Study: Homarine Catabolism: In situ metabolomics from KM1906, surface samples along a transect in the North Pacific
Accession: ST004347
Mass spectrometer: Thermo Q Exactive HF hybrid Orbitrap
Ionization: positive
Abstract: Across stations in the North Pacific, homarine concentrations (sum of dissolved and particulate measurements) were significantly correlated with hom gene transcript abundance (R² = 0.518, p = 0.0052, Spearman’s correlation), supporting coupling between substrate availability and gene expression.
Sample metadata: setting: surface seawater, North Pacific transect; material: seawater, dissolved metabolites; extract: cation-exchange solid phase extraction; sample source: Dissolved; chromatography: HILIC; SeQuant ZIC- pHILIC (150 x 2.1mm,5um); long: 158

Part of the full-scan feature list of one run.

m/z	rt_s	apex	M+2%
261.943	874	2.1e4	-
375.930	874	1.9e4	-
295.917	874	1.9e4	-
491.815	874	1.8e4	-
215.961	874	1.8e4	-
727.819	874	1.7e4	-
172.097	874	1.5e4	-
240.906	875	6.1e4	-
377.882	875	5.2e4	-
340.865	875	5.0e4	-
297.898	875	4.1e4	-
264.884	875	3.9e4	-
405.913	875	3.6e4	-
412.891	875	2.9e4	-
497.832	875	2.8e4	-
455.860	875	2.2e4	-
460.815	875	2.2e4	-
95.019	875	2.1e4	-
303.915	875	2.1e4	-
251.985	875	2.0e4	-
259.928	875	2.0e4	-
202.997	875	1.5e4	-
140.143	875	1.5e4	-
338.924	876	4.1e4	-
373.950	876	3.4e4	-
404.819	876	2.0e4	-
176.962	877	3.1e4	-
319.880	877	2.2e4	-
613.849	877	2.2e4	-
295.973	877	2.0e4	-
198.944	877	1.9e4	-
153.127	877	1.7e4	-
284.870	878	5.9e4	-
618.805	878	2.4e4	-
97.051	878	2.0e4	-
136.076	878	2.0e4	-
86.097	878	1.9e4	-
113.046	878	1.7e4	-
318.893	878	1.7e4	-
540.827	878	1.6e4	-
108.045	878	1.5e4	-
240.956	879	5.5e4	-
420.878	879	5.1e4	-
96.056	879	4.2e4	-
85.051	879	4.1e4	-
77.039	879	3.5e4	-
239.923	879	3.4e4	-
180.895	879	2.9e4	-
224.979	879	2.7e4	-
137.057	879	2.4e4	-
159.022	879	2.2e4	-
238.889	879	1.8e4	-
147.081	879	1.6e4	-
75.094	879	1.6e4	-
199.930	879	1.5e4	-
204.913	880	5.7e4	-
378.906	880	5.4e4	-
498.855	880	4.9e4	28
300.928	880	3.9e4	-
125.082	880	2.6e4	-
205.947	880	2.0e4	-
576.832	880	2.0e4	-
442.860	880	1.9e4	-
166.916	880	1.6e4	-
270.885	880	1.6e4	-
84.045	880	1.6e4	-
306.852	880	1.6e4	-
218.211	880	1.5e4	-
234.077	880	7.6e4	-
342.900	880	2.3e4	-
338.885	880	2.1e4	-
520.838	880	1.9e4	-
187.044	880	1.9e4	-
148.112	880	1.8e4	-
353.936	880	1.8e4	-
127.087	880	1.5e4	-
227.464	882	1.5e4	-
130.065	882	1.5e4	-
380.895	882	1.6e4	-
136.950	885	2.7e4	-
230.248	885	1.8e4	-
278.903	886	7.7e4	-
300.885	886	3.1e4	-
250.051	886	2.0e4	-
218.936	887	5.4e4	-
124.041	887	1.9e4	-
214.984	888	1.5e4	-
298.903	889	1.7e4	-
382.130	889	1.5e4	-
240.918	890	3.2e4	-
335.978	890	2.3e4	-
421.874	890	1.5e4	-
383.877	890	1.5e4	-
256.166	890	1.5e4	-
140.959	891	3.7e4	-
288.290	891	1.5e4	-
456.883	892	3.0e4	-
375.938	892	1.5e4	-
202.922	893	7.2e4	-
220.925	893	5.8e4	-
294.952	893	4.8e4	-
462.147	893	2.1e4	-
274.894	893	2.1e4	-
268.893	893	1.9e4	-
480.858	893	1.8e4	-
338.870	893	1.7e4	-
397.916	894	5.1e4	-
234.918	894	4.4e4	-
186.944	894	2.0e4	-
275.928	894	2.0e4	-
381.881	894	1.9e4	-
195.122	894	1.8e4	-
378.863	894	1.6e4	-
142.996	894	1.6e4	-
230.175	894	1.5e4	-
357.098	895	1.9e4	-
109.076	895	1.8e4	-
139.075	895	1.8e4	-
88.087	895	1.6e4	-
404.859	895	1.5e4	-
96.958	896	6.3e4	-
127.112	896	1.7e4	-
124.042	896	1.6e4	-
315.920	896	1.5e4	-
460.854	897	1.5e4	-
101.080	897	1.5e4	-
261.121	898	1.8e4	-
314.147	898	1.7e4	-
242.907	899	2.0e4	-
369.135	899	1.6e4	-
229.199	900	1.7e4	-
382.877	901	6.7e4	-
89.108	901	5.7e4	-
402.885	901	3.6e4	-
398.913	901	3.6e4	-
356.881	901	3.5e4	-
124.041	901	1.7e4	-
416.862	901	1.7e4	-
112.095	901	1.7e4	-
478.866	902	5.7e4	-
457.880	902	2.7e4	-
84.058	902	1.8e4	-
556.842	902	1.6e4	-
552.871	903	2.9e4	-
172.097	903	1.5e4	-
482.837	904	2.0e4	-
313.996	905	3.8e4	-
475.893	905	3.4e4	-
294.973	905	1.9e4	-
604.821	906	1.9e4	-
208.934	906	1.8e4	-
122.060	906	1.6e4	-
147.080	906	1.6e4	-
156.102	907	1.5e4	-
422.869	909	5.0e4	-
451.928	909	1.6e4	-
577.871	909	1.6e4	-
157.086	909	1.5e4	-
124.041	910	2.1e4	-
151.097	910	1.9e4	-
104.107	910	1.6e4	-
380.895	910	1.5e4	-
329.280	910	1.5e4	-
186.953	911	2.2e4	-
200.968	911	1.5e4	-
106.972	913	1.5e4	-
156.077	913	1.5e4	-
133.101	915	1.6e4	-
140.126	916	1.5e4	-
581.842	916	1.5e4	-
504.862	917	3.2e4	-
601.849	917	1.6e4	-
214.984	917	1.5e4	-
75.094	917	1.5e4	-
175.054	917	1.5e4	-
105.043	919	3.3e4	-
304.900	920	4.0e4	-
178.986	920	2.4e4	-
193.002	920	2.2e4	-
209.154	920	1.6e4	-
106.065	921	2.5e4	-
107.061	921	2.3e4	-
503.864	921	1.5e4	-
369.135	921	1.5e4	-
96.056	922	5.4e4	-
120.056	922	4.3e4	-
69.045	922	3.5e4	-
159.022	922	3.0e4	-
97.051	922	2.4e4	-
130.065	922	2.0e4	-
70.041	922	1.7e4	-
578.868	923	3.5e4	-
600.849	923	3.3e4	-
520.355	923	1.9e4	-
135.067	923	1.7e4	-
471.936	923	1.7e4	-
379.902	923	1.6e4	-
116.082	923	1.5e4	-
109.076	924	1.7e4	-
228.105	924	1.5e4	-
